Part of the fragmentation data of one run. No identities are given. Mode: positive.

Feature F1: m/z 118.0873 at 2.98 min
118.0865 100
94.9511 12

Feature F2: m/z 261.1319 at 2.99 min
261.1284 100
98.9885 10
214.9275 8
259.1227 7
238.1358 7
216.9424 6
228.8684 4

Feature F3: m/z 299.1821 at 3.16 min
299.1831 100
250.1469 12
297.1312 12
97.0983 10
137.0579 10
81.0731 9
238.1855 7
257.2618 5

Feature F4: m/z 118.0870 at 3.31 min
118.0860 100
76.9340 8

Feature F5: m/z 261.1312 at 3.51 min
261.1308 100
238.8904 18
259.1165 16
217.1648 14
253.9133 11

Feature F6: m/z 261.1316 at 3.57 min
221.1100 100
123.8950 90
136.9318 90
236.8795 82
259.1256 69
164.1219 59
237.0355 51
89.0616 49
175.9075 36
258.7767 33

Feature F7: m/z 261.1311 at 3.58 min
261.1305 100
149.1324 12
134.9993 9
113.0596 9
259.1107 9
219.1334 7
241.2714 7

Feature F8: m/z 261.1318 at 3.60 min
261.1324 100
222.0408 7
176.8769 6
203.8777 6
259.1041 5
253.8712 4

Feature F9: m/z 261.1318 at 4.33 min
121.1087 100
259.2556 65

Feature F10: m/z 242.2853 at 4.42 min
242.2813 100
85.1012 15
155.0390 6
240.7407 6
191.0253 5

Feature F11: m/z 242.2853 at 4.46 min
242.2870 100
85.0997 10
182.9414 9
76.9276 7
141.0901 7
111.1183 6
205.1960 4

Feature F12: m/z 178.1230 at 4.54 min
178.1223 100
91.0552 29
119.0476 11
161.0542 6

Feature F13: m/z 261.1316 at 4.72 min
261.1295 100
254.8932 8

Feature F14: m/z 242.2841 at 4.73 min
242.2880 100
134.9572 12
99.1135 4

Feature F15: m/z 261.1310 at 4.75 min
261.1320 100
217.1491 10
233.8851 7

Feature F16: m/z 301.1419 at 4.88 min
301.1459 100
183.1523 13
219.1786 11
125.0988 10
135.1145 10
123.0856 9
299.2575 8
235.9497 7
299.1830 7
83.0858 6

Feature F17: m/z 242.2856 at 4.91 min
242.2881 100
200.8630 13
125.0264 8
85.1033 7
86.0630 5

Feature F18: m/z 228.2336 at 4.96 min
228.2361 100
141.0979 14
193.9130 14
210.2270 7

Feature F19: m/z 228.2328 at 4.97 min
228.2341 100
88.0747 10
168.0814 8
181.9803 7
83.0847 7
216.2462 3

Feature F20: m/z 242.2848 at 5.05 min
242.2870 100
79.0556 12
223.2063 5

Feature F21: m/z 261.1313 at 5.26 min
261.1314 100
243.0841 17
144.0851 8
252.9475 5

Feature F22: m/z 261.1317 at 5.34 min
261.1295 100
165.0732 18
204.1277 18
81.0709 15
125.9861 13

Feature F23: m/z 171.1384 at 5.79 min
171.1388 100
95.4045 10

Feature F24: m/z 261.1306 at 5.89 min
261.1310 100
129.9717 10
141.0597 10
251.9105 6

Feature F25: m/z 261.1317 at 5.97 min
261.1299 100
126.9666 12
229.8904 9

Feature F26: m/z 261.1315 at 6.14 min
261.1341 100
111.0429 17
259.1254 12
179.1420 10
242.1700 9

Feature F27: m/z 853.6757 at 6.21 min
853.6749 100
808.0060 4
311.2934 4
283.2627 4
284.2629 3
245.9402 2
312.2983 2
850.7272 2
849.7034 1
246.0895 1

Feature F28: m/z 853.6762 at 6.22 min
853.6743 100
311.2963 5
283.2611 3
284.2685 3
849.7252 3
807.9963 3
312.2984 2
227.9301 1
523.9625 1
851.5278 1

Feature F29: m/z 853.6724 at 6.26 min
853.6740 100
311.2950 6
283.2681 4
312.2985 3
807.9961 3
849.7231 2
284.2661 2
851.0258 1
313.2970 1
850.7265 1

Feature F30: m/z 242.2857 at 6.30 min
242.2834 100
83.0877 13
113.1340 4

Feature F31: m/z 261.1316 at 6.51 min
261.1309 100
249.8956 12
242.2447 10
259.2466 9
210.8857 8

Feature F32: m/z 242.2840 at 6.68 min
242.2873 100
161.6125 11
184.1744 10

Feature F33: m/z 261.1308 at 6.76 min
261.1332 100
219.1257 11
236.8860 11

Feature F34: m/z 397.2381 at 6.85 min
397.2422 100
135.1179 9
119.0853 9
314.1690 9
118.9417 7
95.0844 6
151.9947 6
151.1526 5
110.0691 5
121.1037 5

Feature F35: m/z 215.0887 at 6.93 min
215.0891 100
157.0433 15

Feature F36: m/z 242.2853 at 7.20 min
242.2863 100
85.1029 15
123.1148 7
228.9428 5

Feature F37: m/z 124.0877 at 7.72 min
124.0871 100
80.5975 7

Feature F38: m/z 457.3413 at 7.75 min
457.3450 100
187.0401 22
289.1605 19
315.3075 14
111.1077 12
95.0855 11
439.4187 10
455.3295 10
106.0666 9
131.0314 9

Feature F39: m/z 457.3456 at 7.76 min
457.3389 100
436.4117 16
187.0385 11
413.7664 10
445.7759 10
277.2520 7
113.1294 7
122.1067 6
188.0375 6
258.2224 6

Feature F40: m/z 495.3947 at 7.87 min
98.9849 100
116.9956 11
267.1733 7

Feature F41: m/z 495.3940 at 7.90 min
98.9848 100
116.9946 17
267.1714 8
173.1065 6
453.3368 4
457.3436 4

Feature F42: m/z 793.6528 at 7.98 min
793.6542 100
311.2945 5
312.2976 4
510.3936 1

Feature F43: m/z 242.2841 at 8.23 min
242.2869 100
85.0999 10
226.1827 8
114.0571 6
229.0832 3

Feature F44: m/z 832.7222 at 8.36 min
832.7241 100
311.2962 38
283.2622 11
312.2971 7
830.6989 5
81.0716 4
313.3008 4
829.5770 3
829.7150 3
551.2666 2

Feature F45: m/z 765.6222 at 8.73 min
765.6230 100
173.1341 1
233.1838 1
284.2552 1
507.0994 1
167.0701 1
453.2095 1
304.2441 1
135.0786 1
115.0728 1

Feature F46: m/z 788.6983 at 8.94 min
788.6976 100
311.2946 21
283.2615 17
312.2968 9
786.0110 4
310.2905 4
184.0724 3
786.6708 3
524.5438 3
109.0978 3

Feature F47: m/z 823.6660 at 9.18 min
823.6632 100
821.6852 6
819.7067 3
311.2940 3
312.2964 3
297.2789 2
298.2957 1
165.0929 1
820.7094 1
678.4967 1

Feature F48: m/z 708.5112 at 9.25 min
663.4551 100
495.2661 96
664.4602 55
439.2034 44
327.0781 37
496.2700 27
383.1413 24
607.3966 21
551.3312 20
708.5091 15

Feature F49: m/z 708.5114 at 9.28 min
663.4537 100
495.2660 63
439.2027 36
664.4577 35
607.3934 21
496.2695 19
327.0778 19
551.3265 14
383.1442 13
251.0484 10

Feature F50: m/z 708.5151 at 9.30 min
663.4531 100
495.2639 92
439.2011 40
664.4515 39
383.1426 28
327.0810 27
496.2736 23
607.3903 23
551.3350 19
708.5059 15

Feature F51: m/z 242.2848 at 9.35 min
242.2872 100
164.1469 10
129.2048 10
108.1514 6

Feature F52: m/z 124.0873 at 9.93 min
124.0878 100
123.0946 20
123.1189 15
123.9663 6
124.0399 4

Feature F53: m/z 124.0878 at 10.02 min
124.0870 100
123.0925 18
124.0568 2
123.9997 1

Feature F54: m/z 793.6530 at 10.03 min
793.6537 100
235.0975 6
197.0829 3
311.3033 2
117.0910 2
202.0646 1
790.7057 1
175.1424 1
174.0669 1
121.0998 1

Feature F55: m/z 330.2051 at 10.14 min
207.1250 100
148.0884 96
165.1142 75
124.0887 37
230.1438 21
308.8977 20
290.8885 19
83.0618 19
330.2045 18
208.1261 15

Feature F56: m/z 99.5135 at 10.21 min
97.0100 100
88.0061 56
96.0092 22
87.0074 18
89.0019 15
98.0033 10
93.9564 8
97.1084 7
80.9340 6
92.9482 5

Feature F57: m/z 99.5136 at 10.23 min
97.0117 100
96.0106 52
87.0060 32
88.0055 25
98.0085 19
97.1346 10
80.0000 10
79.0009 8
87.0408 7
74.9393 6

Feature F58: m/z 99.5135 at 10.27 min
96.0103 100
97.0115 76
87.0050 76
90.9475 16
88.0055 16
78.0003 14
98.0122 12
97.0508 5
92.9480 5

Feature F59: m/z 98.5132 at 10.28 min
87.0048 100
96.0102 77
95.0126 35
97.0125 16
77.0067 12
86.0296 11
88.0235 10
90.9498 9
89.9520 9
86.0074 8

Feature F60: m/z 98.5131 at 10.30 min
96.0113 100
87.0067 67
97.0068 30
95.0110 24
86.0067 15
87.0670 11
90.9513 9

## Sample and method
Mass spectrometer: maXis
Method: RP C18 LC-MS/MS positive, maXis qTOF
Run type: blank
Dataset: AMG 500 antibiotics 09222016
MassIVE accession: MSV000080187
